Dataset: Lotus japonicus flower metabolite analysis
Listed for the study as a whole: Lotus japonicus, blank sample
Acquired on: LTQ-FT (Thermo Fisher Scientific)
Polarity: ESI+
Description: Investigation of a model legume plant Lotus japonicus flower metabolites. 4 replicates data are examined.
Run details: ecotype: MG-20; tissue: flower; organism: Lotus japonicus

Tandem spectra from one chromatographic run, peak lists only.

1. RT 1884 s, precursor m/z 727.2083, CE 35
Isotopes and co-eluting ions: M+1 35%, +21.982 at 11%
287.0457 44
433.0026 100
449.1500 4
581.1026 2
594.8788 38

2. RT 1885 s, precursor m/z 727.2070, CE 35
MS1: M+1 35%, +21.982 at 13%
287.0768 45
432.9974 100
449.1444 3
581.1704 3
594.9282 41

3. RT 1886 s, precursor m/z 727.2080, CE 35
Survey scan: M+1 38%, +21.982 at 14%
287.1169 46
433.0490 100
594.3540 2
595.0118 40

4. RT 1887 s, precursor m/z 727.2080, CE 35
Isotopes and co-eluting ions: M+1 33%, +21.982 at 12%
287.0760 45
433.0151 100
449.0064 2
594.8795 45

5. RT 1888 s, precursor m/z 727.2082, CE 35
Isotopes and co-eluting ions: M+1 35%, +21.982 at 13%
287.1163 45
432.9970 100
449.0229 2
595.0221 49

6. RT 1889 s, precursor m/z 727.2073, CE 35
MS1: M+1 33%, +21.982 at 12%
287.0514 45
432.9698 100
449.0271 2
581.1187 3
594.8773 49

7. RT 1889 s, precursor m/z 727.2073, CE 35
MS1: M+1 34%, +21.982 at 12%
287.1458 43
433.0187 100
449.1472 2
581.2074 2
594.8984 44

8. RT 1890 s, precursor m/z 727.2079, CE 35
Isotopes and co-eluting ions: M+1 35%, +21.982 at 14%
287.1248 41
433.0276 100
449.0268 2
594.9337 48

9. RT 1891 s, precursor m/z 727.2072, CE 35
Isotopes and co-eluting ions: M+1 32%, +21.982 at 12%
287.1813 44
432.9350 100
594.9045 42

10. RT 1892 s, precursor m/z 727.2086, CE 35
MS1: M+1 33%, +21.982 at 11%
287.1036 44
433.1290 100
449.0846 2
594.9259 47

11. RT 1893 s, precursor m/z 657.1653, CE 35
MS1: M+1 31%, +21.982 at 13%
318.0917 3
333.1001 100
494.9451 12

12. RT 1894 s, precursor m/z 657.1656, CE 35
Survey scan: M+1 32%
318.1459 3
333.0763 100
494.9192 13

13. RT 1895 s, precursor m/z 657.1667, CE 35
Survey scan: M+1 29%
318.1048 3
333.0673 100
494.8643 12

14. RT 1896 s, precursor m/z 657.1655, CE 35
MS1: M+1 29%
318.1336 3
333.1276 100
494.9368 12

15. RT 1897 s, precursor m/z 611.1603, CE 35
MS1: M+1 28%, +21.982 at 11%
303.1304 29
449.0117 100
450.0518 9
465.0232 4

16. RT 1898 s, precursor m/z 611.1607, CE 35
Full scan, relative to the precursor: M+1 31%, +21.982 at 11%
303.0984 31
304.2076 2
449.0208 100
450.0480 7
465.0589 4

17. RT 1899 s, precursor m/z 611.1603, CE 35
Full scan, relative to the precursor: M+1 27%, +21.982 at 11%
303.0766 31
303.9803 3
448.9696 100
450.0241 9
465.1183 4

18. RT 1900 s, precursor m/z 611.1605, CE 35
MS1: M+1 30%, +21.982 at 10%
303.0844 28
448.9782 100
450.0789 7
465.1175 4

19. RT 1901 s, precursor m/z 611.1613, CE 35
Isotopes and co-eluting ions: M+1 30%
303.0771 30
449.0336 100
450.0072 3
465.0342 3

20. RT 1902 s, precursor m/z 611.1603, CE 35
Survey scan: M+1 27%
303.1203 32
304.2059 2
448.9244 100
450.0614 8
465.0517 4

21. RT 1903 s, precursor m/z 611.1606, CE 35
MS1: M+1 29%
303.0874 31
304.1655 2
448.9955 100
450.0119 7
465.1022 4

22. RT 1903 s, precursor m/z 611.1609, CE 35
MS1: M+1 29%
303.1254 30
304.1777 3
448.9816 100
449.9908 7
465.1497 3

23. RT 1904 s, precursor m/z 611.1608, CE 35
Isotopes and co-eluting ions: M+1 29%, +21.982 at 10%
303.1404 28
448.9945 100
449.9308 5
465.0606 5

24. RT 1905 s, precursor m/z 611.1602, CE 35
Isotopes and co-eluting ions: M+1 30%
303.0888 31
449.0197 100
450.0300 8
465.0198 5

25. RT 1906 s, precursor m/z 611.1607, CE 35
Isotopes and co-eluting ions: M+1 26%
303.1205 27
448.9473 100
449.9886 6
465.0389 4

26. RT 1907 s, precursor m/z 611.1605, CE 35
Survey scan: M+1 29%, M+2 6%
303.0746 31
449.0041 100
450.0334 7
464.9855 6

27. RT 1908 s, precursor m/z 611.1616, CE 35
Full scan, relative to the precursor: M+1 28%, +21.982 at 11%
303.0917 29
448.9867 100
450.0776 8
465.0287 9

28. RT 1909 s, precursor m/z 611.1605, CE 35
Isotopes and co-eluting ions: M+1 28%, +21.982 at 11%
303.1100 28
449.0273 100
464.9415 18

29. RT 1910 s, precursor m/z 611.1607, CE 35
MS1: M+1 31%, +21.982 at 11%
303.0992 28
304.1462 2
319.1661 4
448.9946 100
450.0172 6
464.9325 37

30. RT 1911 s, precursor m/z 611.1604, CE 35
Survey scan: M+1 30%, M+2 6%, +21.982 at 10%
303.0642 31
304.2170 3
319.1074 8
449.0372 100
449.9548 7
464.9638 80
466.1549 3
